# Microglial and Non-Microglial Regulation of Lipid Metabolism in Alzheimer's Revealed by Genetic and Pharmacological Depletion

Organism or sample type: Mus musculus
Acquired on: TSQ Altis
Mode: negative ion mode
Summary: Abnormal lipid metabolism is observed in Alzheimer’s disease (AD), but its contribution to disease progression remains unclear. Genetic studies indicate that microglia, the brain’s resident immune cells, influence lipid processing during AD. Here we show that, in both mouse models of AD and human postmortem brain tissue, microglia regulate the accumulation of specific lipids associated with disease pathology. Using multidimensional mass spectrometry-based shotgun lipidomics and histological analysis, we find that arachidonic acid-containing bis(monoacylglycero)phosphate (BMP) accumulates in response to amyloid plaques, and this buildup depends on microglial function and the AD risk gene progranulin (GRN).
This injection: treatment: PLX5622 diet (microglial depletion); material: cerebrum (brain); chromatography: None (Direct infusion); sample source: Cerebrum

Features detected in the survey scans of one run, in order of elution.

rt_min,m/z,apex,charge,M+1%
0.40,818.8,2.9e4,-,-
0.40,664.5,2.9e4,-,-
0.40,670.3,2.6e4,-,-
0.40,566.6,2.6e4,-,-
0.40,707.5,2.6e4,-,-
0.40,653.2,2.4e4,-,-
0.40,877.8,2.4e4,-,-
0.40,692.4,2.3e4,-,-
0.40,855.4,2.1e4,-,-
0.42,716.4,5.2e4,-,-
0.42,759.7,4.3e4,-,-
0.42,822.5,4.3e4,-,-
0.42,951.0,4.0e4,-,-
0.42,593.3,3.7e4,-,-
0.42,837.3,3.6e4,-,-
0.42,918.2,3.5e4,-,-
0.42,907.9,3.2e4,-,-
0.42,932.4,2.9e4,-,-
0.42,566.4,2.9e4,-,-
0.42,986.0,2.2e4,-,-
0.42,504.0,2.2e4,-,-
0.43,825.5,4.5e4,-,-
0.43,904.3,3.6e4,-,-
0.43,703.4,3.4e4,-,-
0.43,718.4,3.2e4,-,-
0.43,952.5,3.1e4,-,-
0.43,602.3,3.1e4,-,-
0.43,972.3,3.1e4,-,-
0.43,944.8,3.0e4,-,-
0.43,966.9,3.0e4,-,-
0.43,585.3,2.8e4,-,-
0.43,969.7,2.7e4,-,-
0.43,970.3,2.5e4,-,-
0.43,697.1,2.5e4,-,-
0.43,898.5,2.1e4,-,-
0.45,692.9,3.3e4,-,-
0.45,945.3,2.9e4,-,-
0.45,971.4,2.6e4,-,-
0.45,963.6,2.6e4,-,-
0.45,983.9,2.0e4,-,-
